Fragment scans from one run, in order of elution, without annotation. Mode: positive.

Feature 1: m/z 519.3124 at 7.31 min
109.103:377 121.086:417 135.010:319 135.121:328 136.118:385 190.905:426 207.196:377 237.043:328 243.136:336 244.153:450 254.158:393 265.033:622 307.175:319 368.343:344 376.238:344 454.141:319 460.193:434 480.356:409 492.383:360 516.395:999 517.363:426 517.406:811

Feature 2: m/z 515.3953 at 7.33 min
68.892:981 99.089:701 139.113:771 145.125:788 159.048:806 172.133:771 189.158:701 237.145:788 247.073:736 257.249:771 260.213:754 265.042:788 280.169:719 290.354:771 354.750:736 364.780:736 367.385:964 479.228:754 486.097:788 505.556:736 508.752:999 512.818:964

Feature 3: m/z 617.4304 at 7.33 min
118.063:187 163.082:165 213.166:170 219.165:192 222.056:156 223.131:161 260.959:223 273.026:174 291.050:156 330.155:152 335.252:152 367.251:161 389.188:156 405.092:165 438.347:192 477.317:192 479.167:196 503.383:201 533.342:187 577.430:178 578.435:156 617.422:999

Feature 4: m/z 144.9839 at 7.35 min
98.873:266 103.054:366 103.953:999 105.955:408 121.969:766 131.961:308

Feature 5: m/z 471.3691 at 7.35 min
91.060:139 107.089:125 107.967:118 147.055:134 147.113:158 151.093:115 174.029:179 184.894:120 185.898:125 206.893:125 207.977:171 212.074:118 213.248:128 249.971:142 250.061:999 251.109:128 306.125:633 337.829:136 362.188:815 363.196:208 418.257:187 471.367:596

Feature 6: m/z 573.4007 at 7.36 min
91.984:108 178.120:129 188.138:153 204.026:123 213.123:114 252.075:120 290.209:144 302.207:129 362.189:192 418.244:132 441.461:117 475.167:120 485.329:123 496.310:114 497.290:153 498.306:111 513.476:111 531.564:111 542.991:153 570.371:126 570.870:150 573.398:999

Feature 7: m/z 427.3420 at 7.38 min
126.055:130 147.093:163 162.991:145 181.094:152 185.112:171 197.112:193 200.000:163 203.216:130 237.068:89 239.083:108 242.117:160 243.106:130 269.235:200 282.995:152 345.233:137 357.307:175 360.202:141 368.182:156 385.263:163 425.302:137 425.409:123 427.340:999

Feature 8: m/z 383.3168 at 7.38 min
95.055:513 119.086:330 135.117:634 163.148:313 172.112:513 184.003:304 184.898:382 217.151:278 244.156:417 244.206:356 268.738:304 270.133:400 281.213:365 282.145:313 282.871:417 325.165:348 328.046:243 348.172:434 355.151:504 379.372:391 381.273:348 383.314:999

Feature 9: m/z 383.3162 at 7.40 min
105.066:152 135.107:209 142.080:265 147.105:344 155.016:254 156.046:158 165.071:192 172.104:226 177.093:265 211.021:265 213.111:181 238.154:158 263.066:237 272.116:152 273.174:198 286.019:226 300.017:186 300.224:130 307.119:192 310.270:147 372.891:220 383.312:999

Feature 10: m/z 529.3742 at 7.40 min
137.144:92 145.101:90 158.966:90 159.121:125 162.907:90 195.000:101 214.167:81 269.081:101 324.215:75 343.106:117 395.333:114 395.768:99 414.224:86 444.468:75 448.287:81 474.217:84 483.336:88 483.372:90 484.361:121 522.499:75 527.403:75 529.370:999

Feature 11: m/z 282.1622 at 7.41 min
72.917:224 105.044:254 105.072:233 107.065:491 109.055:202 117.074:228 120.054:491 135.085:224 147.084:202 148.128:220 162.004:211 163.110:215 168.084:220 180.083:344 183.070:331 196.104:220 197.089:211 210.133:349 226.097:999 227.103:293 237.129:228 238.120:370

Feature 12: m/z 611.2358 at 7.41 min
64.081:353 75.102:313 115.033:413 143.905:326 179.035:626 184.000:999 185.007:326 216.922:326 224.014:313 225.027:699 225.064:340 226.031:899 227.020:333 255.127:366 283.263:473 296.011:786 316.226:306 373.164:306 394.898:326 426.034:440 427.160:326 609.359:473

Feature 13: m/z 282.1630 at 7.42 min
74.988:220 80.101:225 107.052:258 117.075:235 120.057:666 121.066:417 132.086:239 133.089:403 149.020:263 157.072:249 172.972:239 178.122:225 180.077:253 183.069:811 198.069:230 198.134:277 199.104:370 208.071:225 225.964:263 226.097:999 266.128:328 282.162:647

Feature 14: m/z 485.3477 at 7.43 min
95.067:143 147.115:115 177.104:136 197.252:94 200.815:94 201.809:128 261.190:102 265.045:115 290.239:146 301.212:104 358.027:99 365.328:117 367.225:97 394.246:97 398.104:99 403.232:151 404.255:94 433.365:91 444.527:102 447.291:94 476.774:110 485.347:999

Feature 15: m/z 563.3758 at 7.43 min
107.034:359 137.079:282 146.994:282 158.963:366 170.999:389 184.885:267 197.974:267 209.083:267 250.173:267 262.901:320 280.950:343 286.949:282 309.324:275 310.337:275 369.257:282 476.713:366 522.318:275 526.661:267 545.364:282 560.380:343 561.397:595 563.376:999

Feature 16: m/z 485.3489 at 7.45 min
135.077:217 149.130:174 151.149:261 170.095:169 173.122:174 177.165:164 204.880:290 212.098:164 221.117:203 226.952:222 231.112:241 233.229:212 245.230:188 266.193:169 285.105:198 377.157:179 380.334:164 412.334:169 445.257:174 482.221:169 483.813:261 485.343:999

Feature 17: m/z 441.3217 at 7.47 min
95.090:258 160.024:142 184.881:179 191.062:189 232.187:200 237.141:289 258.022:268 295.128:89 295.210:242 349.223:247 352.153:174 377.250:174 401.247:200 415.212:147 424.310:258 424.461:158 428.131:100 438.213:131 438.434:189 439.251:116 441.319:999

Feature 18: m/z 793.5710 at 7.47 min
107.962:494 115.078:552 158.969:764 185.884:447 218.917:540 219.173:681 233.068:517 252.875:517 298.210:447 305.172:588 313.302:447 368.178:494 511.277:458 511.348:447 511.382:505 519.269:999 564.789:458 568.418:470 593.404:470 639.314:494 685.434:482 789.571:681

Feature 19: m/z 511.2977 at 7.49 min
118.938:174 173.090:127 187.020:134 201.040:145 224.104:156 229.152:214 231.166:174 236.841:148 275.118:152 278.098:163 337.299:159 341.302:148 380.116:123 456.737:127 459.664:188 463.388:203 482.304:138 491.332:123 492.507:134 497.311:138 509.375:116 511.293:999

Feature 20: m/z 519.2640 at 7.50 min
141.064:64 144.056:66 162.907:59 186.952:60 197.881:53 207.033:56 211.965:54 251.052:58 251.135:58 265.042:58 291.944:54 382.308:60 385.240:65 459.425:60 485.303:52 499.394:53 503.216:53 503.243:120 504.245:58 509.465:61 517.368:87 519.261:999

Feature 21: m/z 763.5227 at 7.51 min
67.074:113 162.138:155 243.119:116 250.205:133 257.214:123 288.238:145 315.158:168 375.170:158 400.184:136 403.319:113 436.952:116 477.282:142 498.288:120 519.269:204 519.392:116 520.270:145 582.849:155 620.518:129 681.090:129 681.132:165 760.495:142 763.520:999

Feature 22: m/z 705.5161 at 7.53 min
147.084:137 207.853:169 211.027:160 215.752:117 228.186:123 230.127:140 277.070:117 320.819:146 333.810:126 366.851:132 408.339:126 455.436:123 472.892:140 475.314:126 512.097:169 519.262:303 520.245:123 569.059:117 602.276:146 662.176:166 677.376:126 705.514:999

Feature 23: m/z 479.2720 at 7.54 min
108.089:39 119.086:39 128.829:44 167.035:42 173.114:39 208.166:37 210.940:39 216.044:38 251.049:302 252.051:71 253.054:73 308.114:102 309.106:42 364.163:78 364.179:42 364.188:45 376.829:37 389.808:39 404.246:44 439.514:42 477.330:48 479.268:999

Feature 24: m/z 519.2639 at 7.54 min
147.127:38 185.120:41 248.131:38 251.146:44 252.057:39 265.194:49 298.063:45 310.775:44 313.105:41 345.162:52 363.175:49 401.233:47 471.154:38 472.909:38 479.267:477 480.270:145 481.284:133 503.343:67 516.412:48 517.360:59 517.443:45 519.260:999

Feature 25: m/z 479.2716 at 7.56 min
91.052:98 107.967:90 117.070:84 131.066:78 197.031:111 234.154:84 251.047:318 252.046:205 253.048:220 255.060:78 266.993:125 307.120:100 308.114:191 308.921:103 309.124:105 320.042:82 327.289:86 342.119:84 364.171:117 428.148:123 471.335:78 479.270:999

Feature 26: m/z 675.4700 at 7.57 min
247.167:145 274.047:138 286.131:127 302.238:131 369.807:124 371.156:155 433.319:138 439.206:152 470.311:141 473.329:134 510.207:127 520.262:186 599.212:158 609.232:127 641.908:155 652.822:145 672.361:134 672.418:134 672.598:131 673.528:134 673.755:138 675.462:999

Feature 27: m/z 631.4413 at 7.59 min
161.096:86 185.884:104 242.154:97 262.130:104 278.104:104 278.802:92 284.826:101 342.031:101 348.744:92 372.188:86 387.270:108 388.399:104 403.247:101 448.274:90 510.418:88 513.471:90 515.453:88 519.251:90 536.596:90 564.373:90 610.406:88 631.443:999

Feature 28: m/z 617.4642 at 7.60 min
117.094:232 130.004:203 161.118:218 219.177:188 233.913:242 279.843:198 317.168:277 379.744:242 456.465:237 490.332:198 497.277:178 517.240:193 517.298:232 521.199:178 546.326:218 596.176:223 604.006:198 605.357:223 614.396:188 614.544:257 615.575:213 617.464:999

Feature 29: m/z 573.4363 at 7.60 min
145.068:122 155.959:190 177.130:116 225.121:138 266.161:125 315.194:132 321.151:122 378.194:132 386.323:141 394.190:145 435.775:145 446.245:119 447.280:173 494.753:148 506.335:119 533.355:141 543.510:122 557.416:125 570.366:267 570.542:125 571.310:129 573.432:999

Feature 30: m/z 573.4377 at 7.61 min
134.098:211 147.042:245 174.983:176 184.125:191 184.879:176 225.103:171 238.163:171 271.070:171 271.873:196 279.111:230 285.004:215 312.194:201 314.251:196 315.208:176 333.239:225 346.803:206 488.337:245 535.381:269 563.381:186 570.869:220 571.346:181 573.432:999

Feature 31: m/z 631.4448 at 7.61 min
107.971:173 140.080:190 158.960:190 197.084:212 225.047:199 226.952:216 241.866:221 285.007:229 296.909:182 336.021:173 346.787:216 347.314:164 355.065:199 426.843:173 577.202:173 585.432:246 585.485:238 591.467:186 628.396:182 628.740:186 629.516:186 631.444:999

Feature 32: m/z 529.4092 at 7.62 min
102.105:181 105.001:148 123.080:116 174.060:119 175.204:116 216.170:122 271.122:127 291.841:157 325.219:110 326.879:119 340.351:178 342.266:110 367.816:110 402.360:136 414.203:133 426.206:113 443.323:145 487.313:136 526.839:139 527.424:210 527.484:113 529.409:999

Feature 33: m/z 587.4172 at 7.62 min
118.087:130 183.092:145 210.123:136 217.060:125 250.170:160 258.322:122 279.117:178 282.810:136 324.189:130 328.850:139 420.155:139 446.850:122 475.271:130 519.259:125 520.267:139 536.729:145 546.377:122 547.379:145 548.482:145 566.328:133 583.444:148 587.416:999

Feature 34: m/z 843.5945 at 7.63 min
117.098:286 195.141:375 226.953:274 243.134:318 275.092:280 323.147:286 330.911:325 372.168:267 389.345:305 399.244:286 402.332:325 417.340:242 424.019:255 446.035:407 463.259:261 519.260:267 541.457:255 644.372:299 706.287:331 755.498:999 756.509:356 814.561:293

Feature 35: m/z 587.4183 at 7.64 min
143.090:103 155.085:98 171.116:113 174.089:108 231.015:91 244.134:94 297.770:115 318.865:91 342.031:115 385.228:91 405.858:101 415.886:94 447.284:98 448.801:94 472.282:163 498.345:101 513.282:96 519.259:264 520.245:98 584.349:94 585.042:106 587.410:999

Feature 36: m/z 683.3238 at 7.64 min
113.010:219 127.031:167 149.099:187 197.003:195 227.040:290 245.112:561 246.110:259 251.118:191 269.202:183 346.180:211 349.186:235 393.231:215 519.266:235 520.272:207 627.219:171 627.252:430 629.243:235 679.441:251 680.458:299 680.981:263 681.472:255 683.323:999

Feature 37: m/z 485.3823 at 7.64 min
158.963:150 169.011:134 184.883:123 209.112:126 212.998:107 228.797:131 240.164:112 243.147:126 259.213:131 272.208:118 284.171:120 322.096:140 383.289:120 386.178:112 411.328:150 424.015:118 434.281:110 445.820:112 465.339:123 482.234:123 483.809:110 485.380:999

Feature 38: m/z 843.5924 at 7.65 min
123.122:253 163.074:210 226.946:195 280.909:205 346.773:195 429.339:195 482.291:195 495.324:292 515.512:195 519.273:263 557.473:195 564.090:195 587.591:229 611.956:253 655.082:214 699.435:219 705.457:214 755.496:487 756.476:901 756.497:409 756.510:999 757.499:214

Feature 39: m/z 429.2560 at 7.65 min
107.956:457 128.983:638 132.978:595 143.009:404 144.008:553 158.958:414 171.101:393 182.903:457 196.107:446 212.075:425 215.164:425 226.126:383 246.166:425 277.139:404 277.879:446 293.130:999 294.127:436 358.313:446 383.188:478 388.269:414 427.242:414 427.293:521

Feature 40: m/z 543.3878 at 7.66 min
111.116:135 129.982:108 182.890:108 184.893:297 185.150:147 188.100:132 191.178:111 214.978:123 262.872:126 278.725:114 329.233:123 343.136:135 345.137:174 363.121:114 371.233:126 375.126:111 428.304:138 428.432:111 541.325:120 541.353:123 541.457:240 543.387:999

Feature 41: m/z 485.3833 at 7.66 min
105.072:612 107.969:644 115.078:693 119.086:725 165.068:902 172.026:660 185.944:789 192.181:660 228.063:725 245.078:580 275.191:757 288.188:757 306.206:999 343.258:853 345.207:628 347.263:676 377.951:628 384.303:805 402.389:757 413.329:596 447.272:612 482.396:741

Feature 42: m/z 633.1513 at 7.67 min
109.107:317 122.100:235 207.028:247 219.206:276 225.034:235 234.108:235 244.938:259 267.009:317 283.069:235 283.132:405 299.067:259 356.075:353 395.179:241 419.254:247 440.445:317 497.267:253 520.940:229 610.357:270 610.618:235 621.555:317 631.443:523 633.145:999

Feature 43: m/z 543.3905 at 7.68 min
107.964:102 142.068:122 185.090:105 186.093:145 188.930:102 190.905:131 224.134:97 243.892:151 252.878:114 293.864:100 337.120:102 374.248:100 394.352:120 437.821:134 481.308:94 491.932:102 538.321:102 538.829:142 540.355:120 540.532:148 541.461:105 543.384:999

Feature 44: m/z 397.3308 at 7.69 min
105.064:442 107.987:685 171.017:500 188.802:614 201.114:571 226.949:456 236.238:271 243.196:300 251.178:500 263.156:528 282.021:428 286.258:999 303.897:385 305.297:328 324.092:385 338.180:500 379.298:271 395.159:571

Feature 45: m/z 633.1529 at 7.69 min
75.928:131 144.079:134 169.034:148 173.074:142 215.132:148 223.068:154 226.044:114 282.824:131 286.016:120 331.110:120 343.003:117 343.029:112 357.064:265 358.056:131 481.286:140 504.348:123 564.368:134 575.229:162 606.400:126 629.394:123 631.425:184 633.154:999

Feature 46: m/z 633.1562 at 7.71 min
109.098:340 218.020:293 225.067:526 231.133:287 266.989:466 285.020:293 287.006:353 309.201:373 312.806:293 342.041:360 355.069:453 356.063:486 357.072:513 357.205:287 361.011:300 390.134:366 541.892:340 591.451:346 618.577:326 629.571:453 631.393:999 631.426:713

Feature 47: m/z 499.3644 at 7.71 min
89.024:152 122.095:125 151.139:122 187.099:116 188.110:116 191.018:140 241.204:128 242.848:116 257.210:143 266.079:149 278.154:152 282.168:131 285.965:122 307.726:116 310.252:128 314.215:152 330.668:119 352.302:128 369.203:140 459.420:131 497.334:131 499.361:999

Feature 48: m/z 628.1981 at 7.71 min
107.968:201 137.134:214 167.061:205 207.028:234 222.017:205 223.061:677 225.042:568 225.075:218 239.098:258 250.148:214 265.022:250 281.049:415 282.046:218 285.339:210 299.065:999 341.014:302 342.023:218 355.073:717 356.066:278 357.062:318 373.089:205 625.301:314

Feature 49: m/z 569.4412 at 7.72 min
111.118:401 115.029:394 123.124:325 153.130:500 158.102:333 163.145:325 224.977:386 226.952:356 236.119:325 247.118:340 249.220:325 250.138:394 263.763:348 305.061:333 312.323:386 327.228:356 362.290:325 363.268:999 397.698:356 515.244:696 516.255:734 569.447:734

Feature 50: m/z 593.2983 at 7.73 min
66.999:10 136.005:28 137.013:77 139.009:13 213.125:19 235.059:11 239.178:10 275.128:10 325.174:17 337.090:10 341.168:13 349.077:29 379.259:10 405.130:23 441.205:16 445.191:11 479.270:11 502.374:12 566.820:12 591.050:11 591.377:19 593.291:999

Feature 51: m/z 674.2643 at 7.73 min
177.947:38 194.979:40 309.042:42 332.954:43 343.047:37 349.079:66 350.082:56 351.078:45 365.111:999 366.112:157 367.108:377 368.111:111 369.105:39 383.115:82 385.114:42 389.016:168 391.019:97 445.077:45 633.230:923 634.237:461 635.229:430 636.232:189

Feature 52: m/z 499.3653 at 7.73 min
121.101:226 155.020:235 158.960:187 159.063:243 164.105:156 169.104:200 176.934:178 185.963:209 219.212:169 233.122:182 277.202:143 303.128:148 340.196:182 342.122:178 371.282:200 425.351:161 452.286:148 459.407:195 462.360:191 477.508:239 497.307:148 499.363:999

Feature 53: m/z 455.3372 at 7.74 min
95.082:151 121.097:157 123.098:121 132.877:121 143.085:154 155.961:115 166.123:109 177.101:109 179.077:115 206.040:127 233.104:112 245.140:130 259.206:168 357.153:154 381.985:118 382.249:133 413.272:115 433.269:112 452.231:151 452.269:130 452.413:115 455.332:999

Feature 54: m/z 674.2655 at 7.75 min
194.966:59 196.963:30 204.957:74 206.950:29 325.041:35 349.080:115 350.083:54 351.080:56 365.110:967 366.112:253 367.109:465 368.112:124 383.116:80 389.013:61 391.007:49 445.073:34 617.206:32 633.233:999 634.233:422 635.231:658 636.236:122 637.238:39

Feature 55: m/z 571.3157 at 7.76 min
115.029:158 117.046:124 147.120:167 151.159:142 194.995:140 247.124:140 248.139:124 267.103:124 271.030:180 272.031:144 327.089:201 383.150:162 407.768:144 445.188:124 459.179:361 460.190:169 461.187:138 515.249:622 516.258:325 517.256:167 569.510:133 571.310:999

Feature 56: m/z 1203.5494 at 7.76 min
167.988:504 225.094:302 362.313:532 366.108:394 376.887:321 415.277:312 456.801:376 466.856:321 537.308:550 551.623:403 566.517:422 593.283:339 633.223:632 634.234:999 635.232:733 663.918:339 687.843:477 769.616:339 1183.081:330 1185.601:321 1200.816:330 1200.905:431

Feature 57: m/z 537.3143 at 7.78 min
128.956:156 129.984:148 184.887:219 187.031:270 197.131:160 261.264:177 273.790:173 282.268:156 283.289:228 285.252:152 308.809:156 312.042:148 314.194:173 327.974:190 329.080:164 406.238:169 411.692:169 478.199:202 497.253:148 535.315:160 535.347:270 537.309:999

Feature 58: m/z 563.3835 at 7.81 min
167.140:521 180.997:652 182.895:536 205.096:623 217.122:681 278.220:999 282.288:652 299.872:550 313.013:695 313.200:608 324.336:579 325.014:811 327.156:579 328.702:579 358.143:681 379.127:608 426.370:637 451.325:782 512.502:579 518.340:753 560.374:579 561.401:956

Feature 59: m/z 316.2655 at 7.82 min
96.861:73 105.071:71 171.103:72 174.092:105 188.106:77 200.065:83 204.137:75 217.148:77 230.164:95 231.160:71 260.057:94 261.026:84 265.178:73 270.190:111 285.213:69 286.219:190 300.165:73 300.233:824 300.290:76 301.237:292 302.239:129 316.264:999

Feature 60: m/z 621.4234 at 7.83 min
113.023:166 121.059:146 122.104:180 139.071:176 175.144:153 184.887:140 185.890:146 265.126:176 300.069:143 310.133:176 311.293:223 382.799:163 406.338:137 415.277:140 462.227:150 467.290:143 557.425:143 581.470:150 618.764:263 619.401:150 619.586:137 621.415:999

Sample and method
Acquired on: maXis
Study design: A library of known pharmacologically active compounds was pooled by plate row and analysed by LC-MS/MS to build reference spectra for a spectral library. Each run holds a pool of compounds from one library stock plate, with no biological comparison.
Extract: methanol
Run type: standard
Dose: 10 µM
Title: NIH Pharmacologically Active Library
Repository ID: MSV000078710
